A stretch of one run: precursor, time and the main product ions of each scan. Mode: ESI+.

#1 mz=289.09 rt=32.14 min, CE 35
126.9990 48
144.9467 14
169.1223 18
180.9182 9
193.1801 10
199.1481 10
200.0881 15
208.0263 9
210.9421 13
223.0578 24
242.8408 36
244.8710 11
252.2818 12
253.0828 15
259.1891 13
261.2046 8
271.2111 100
280.1729 35

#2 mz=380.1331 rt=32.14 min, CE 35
236.0489 9
362.1116 100

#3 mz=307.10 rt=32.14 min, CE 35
144.9095 26
213.1889 4
215.1707 22
217.1965 4
228.8494 5
241.0561 5
243.0978 100
253.1428 7
260.9817 6
262.2109 6
271.0148 11
289.0543 64

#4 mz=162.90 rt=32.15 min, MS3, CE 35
97.0667 20
144.9404 100

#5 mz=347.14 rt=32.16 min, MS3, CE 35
215.1002 11
228.6581 5
270.0977 4
274.0883 10
301.3293 9
311.1503 9
329.1400 100
330.2249 7

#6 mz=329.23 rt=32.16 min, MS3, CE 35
215.0127 65
216.7381 13
221.0386 11
228.5224 17
237.2153 22
238.2250 20
239.0633 12
255.4207 10
256.3318 11
257.1789 25
265.0905 18
269.1227 62
271.3978 14
281.3293 27
283.0890 86
293.3024 32
301.2776 23
311.1417 100

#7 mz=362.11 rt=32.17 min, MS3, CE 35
203.9877 6
232.1499 12
236.0595 100
238.0848 6
246.1404 8
262.1608 29
264.1783 4
271.9778 5
274.1912 12
284.0185 9
292.2330 9
302.0573 37
306.2467 8
316.2030 9
319.1315 7
320.2427 93
334.3273 23
344.2318 21

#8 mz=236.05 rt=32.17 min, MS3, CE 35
119.8739 25
136.0781 6
146.1073 18
147.7440 37
176.0955 100
194.2646 9
218.1594 50

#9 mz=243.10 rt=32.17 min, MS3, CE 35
83.9768 100
130.0865 5
131.8933 7
133.8366 9
165.3535 4
199.7265 8
215.2966 48

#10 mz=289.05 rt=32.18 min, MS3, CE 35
124.2062 14
126.9447 50
154.0182 26
164.9939 30
169.1604 25
184.7041 26
199.0906 22
209.3138 13
211.2205 47
213.2098 14
216.9392 28
223.3919 19
228.8864 12
234.7247 29
247.1698 15
253.0368 24
261.1375 31
271.2145 100

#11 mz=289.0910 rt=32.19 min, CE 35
97.0147 6
126.9376 39
145.0685 17
163.0050 11
187.1034 9
199.0059 10
199.9608 12
211.0133 8
218.9843 9
223.0990 13
229.2218 6
241.0526 8
243.0568 7
253.0653 21
260.9942 5
271.1471 100
280.0873 40

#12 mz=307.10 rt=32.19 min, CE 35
145.0119 14
215.0805 23
243.1762 100
253.1071 6
262.1286 7
270.9346 15
289.1464 36

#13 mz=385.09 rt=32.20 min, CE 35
259.0859 10
264.9914 5
277.0580 44
294.9736 100
307.1350 12
325.0397 86
331.1432 5
336.8763 5
349.0366 47
367.0628 91
375.9732 5

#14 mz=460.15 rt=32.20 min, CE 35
298.2202 100
442.3016 8

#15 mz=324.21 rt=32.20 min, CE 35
268.1263 100
306.1937 7

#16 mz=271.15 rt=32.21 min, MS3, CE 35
97.0164 13
110.9267 17
127.0255 25
140.7906 16
155.2328 18
193.0909 23
199.2721 17
205.0945 10
210.9995 65
227.0659 13
234.8888 17
252.1332 34
253.1454 100

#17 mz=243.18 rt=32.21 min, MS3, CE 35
83.9836 100
152.1104 5
182.1195 25
200.1165 12
215.1884 12

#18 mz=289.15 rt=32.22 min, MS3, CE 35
102.8042 17
126.9658 12
145.0443 11
165.0051 18
166.7829 7
191.1447 20
193.0023 16
199.2353 5
225.2288 16
227.1175 41
228.4907 6
240.9357 100
245.3149 12
247.3596 29
253.0218 77
259.1322 9
261.1516 16
271.1694 92

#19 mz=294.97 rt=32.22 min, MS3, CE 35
235.2079 6
247.2404 8
258.7706 12
276.9899 100

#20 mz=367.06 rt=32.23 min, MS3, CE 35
277.1474 20
301.1271 13
307.0459 5
319.0707 7
331.1509 6
336.9955 9
348.9611 100

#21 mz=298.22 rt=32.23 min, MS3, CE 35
136.0385 77
178.0848 11
201.9949 16
208.0804 13
232.0814 6
262.1958 16
280.1359 100

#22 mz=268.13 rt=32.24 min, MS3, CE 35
212.0192 100
252.2742 7

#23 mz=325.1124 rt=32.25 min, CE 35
164.1541 14
191.8868 4
213.0923 8
236.1091 10
246.8931 5
259.3102 18
259.9972 15
266.0620 4
269.1464 49
272.1611 22
289.8234 100
290.9103 11
308.1566 35

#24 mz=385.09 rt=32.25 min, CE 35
259.0427 12
265.0458 4
276.9546 45
295.0549 70
306.9414 10
325.0346 57
349.0372 47
367.1415 100

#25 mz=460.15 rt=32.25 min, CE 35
298.1568 100
441.7680 7

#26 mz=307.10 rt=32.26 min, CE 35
144.9856 17
181.0245 4
215.0584 25
243.1302 100
262.1750 8
271.0954 10
288.9935 40

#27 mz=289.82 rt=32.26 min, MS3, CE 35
230.1880 100

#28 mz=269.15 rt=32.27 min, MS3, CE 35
167.1354 10
212.0860 52
213.1102 100
253.3522 14

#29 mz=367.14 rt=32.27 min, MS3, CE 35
258.8612 9
277.1886 5
301.0873 6
306.8426 12
336.9543 13
348.9768 100

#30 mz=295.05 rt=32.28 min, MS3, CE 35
192.9748 9
259.1651 35
265.1158 59
276.9256 100

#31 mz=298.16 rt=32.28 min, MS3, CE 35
136.0543 73
202.0886 10
208.1032 9
262.1398 58
280.1712 100

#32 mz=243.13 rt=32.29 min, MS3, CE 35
83.9803 100
115.0055 6
182.1699 10
215.2366 19

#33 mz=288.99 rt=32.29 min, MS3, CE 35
157.4491 35
158.0763 18
188.1716 14
216.7928 22
242.9944 38
253.0047 47
259.9913 14
261.1580 52
271.0942 100

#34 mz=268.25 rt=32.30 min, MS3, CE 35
212.0848 100
252.2361 9

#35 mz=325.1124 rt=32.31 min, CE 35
144.8569 6
162.9041 10
258.8058 15
268.1789 23
269.1501 17
271.0291 16
288.8416 100
307.1062 13

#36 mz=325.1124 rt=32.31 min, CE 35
145.8788 13
163.0357 5
174.8739 9
223.8889 7
233.2179 9
234.8740 6
236.1611 8
248.9921 18
253.9104 12
256.1538 11
269.1882 78
270.0093 12
272.3015 44
280.1874 12
289.3607 35
290.0093 100
295.7086 5
308.0903 81

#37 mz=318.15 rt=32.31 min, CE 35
179.9756 16
185.2028 5
187.0917 10
204.9621 44
213.0014 11
229.1437 14
247.1064 35
264.9571 60
272.0734 17
282.1956 6
283.1574 11
290.2452 11
300.2616 54
301.0767 100

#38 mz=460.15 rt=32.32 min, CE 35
298.2387 100
441.3954 4
442.1865 4

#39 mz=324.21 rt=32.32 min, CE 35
268.1733 100
306.3406 8

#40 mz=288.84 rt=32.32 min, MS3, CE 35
108.6395 9
133.1587 15
212.8233 21
223.1679 19
235.1890 36
241.2722 58
253.0031 45
269.9950 61
270.8804 100

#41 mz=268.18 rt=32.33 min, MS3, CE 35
212.1595 100
252.1427 19

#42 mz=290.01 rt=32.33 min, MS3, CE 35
241.9449 100
254.2336 90
272.1097 63

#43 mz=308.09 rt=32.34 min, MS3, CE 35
104.4459 23
171.2899 42
218.1593 64
272.1449 43
290.4451 100

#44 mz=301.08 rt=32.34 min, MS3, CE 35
229.3096 5
237.2217 5
239.2505 12
241.3759 6
255.1789 80
258.7391 5
265.5545 11
283.0339 100

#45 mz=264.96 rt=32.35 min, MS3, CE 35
235.0588 100
247.2238 91

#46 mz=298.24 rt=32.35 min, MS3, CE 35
135.9972 42
178.1153 26
202.3028 26
208.1870 11
262.1999 73
280.2390 100

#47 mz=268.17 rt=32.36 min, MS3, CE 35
212.0982 100
252.3432 4

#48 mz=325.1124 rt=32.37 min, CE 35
144.8416 8
162.9261 19
247.0638 5
253.1418 15
258.2509 9
258.9468 18
260.8960 5
268.1861 13
269.3140 20
271.0148 25
288.3365 29
289.0244 100
307.1659 20

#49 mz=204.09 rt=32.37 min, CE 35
95.9812 15
113.9352 68
125.9810 26
137.9231 25
144.0056 14
144.9900 5
150.0272 6
156.0546 25
168.0074 100
186.0323 42

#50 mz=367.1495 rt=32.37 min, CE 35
229.0780 14
247.1041 17
271.1257 9
331.1513 20
349.1504 100

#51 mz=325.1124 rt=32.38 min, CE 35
162.8308 6
259.0429 4
260.0360 4
268.2206 11
269.1679 46
270.2288 8
272.0239 17
289.8712 100
291.0857 4
308.0755 25

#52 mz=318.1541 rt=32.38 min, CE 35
180.0520 22
187.1263 6
204.9435 30
213.1351 4
229.0933 13
247.1000 23
265.0620 52
283.0285 8
300.1063 19
300.9663 100
309.0406 5

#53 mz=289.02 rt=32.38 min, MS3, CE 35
151.0839 12
187.1893 13
240.6499 9
253.0305 50
258.9404 42
270.9861 100

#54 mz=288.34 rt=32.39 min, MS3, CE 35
259.0207 100

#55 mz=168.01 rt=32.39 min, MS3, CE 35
109.9866 100
122.0918 7
124.0423 7
125.9229 50
126.9144 13
137.9793 17
140.1432 7
149.9550 49

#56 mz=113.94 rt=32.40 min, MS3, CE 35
95.9668 100

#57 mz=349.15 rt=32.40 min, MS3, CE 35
156.1197 5
202.1360 19
229.0827 49
259.2086 5
271.0699 11
276.0524 12
296.1076 9
301.2565 10
331.2034 100
332.2422 48

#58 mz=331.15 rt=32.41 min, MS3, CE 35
117.3591 7
254.3130 33
257.0912 4
258.1036 9
271.2187 100
283.0189 12
285.4717 9
313.6136 13

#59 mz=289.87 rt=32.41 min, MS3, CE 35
244.1520 100
253.9157 49

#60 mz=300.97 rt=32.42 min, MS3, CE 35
212.1454 6
237.0163 49
255.2762 100
265.1210 18
283.0057 62

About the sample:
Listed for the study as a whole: food metagenome, blank sample
Mass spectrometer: LTQ-FT (Thermo Fisher Scientific)
Sample: organism: food metagenome; food: Honey
Study: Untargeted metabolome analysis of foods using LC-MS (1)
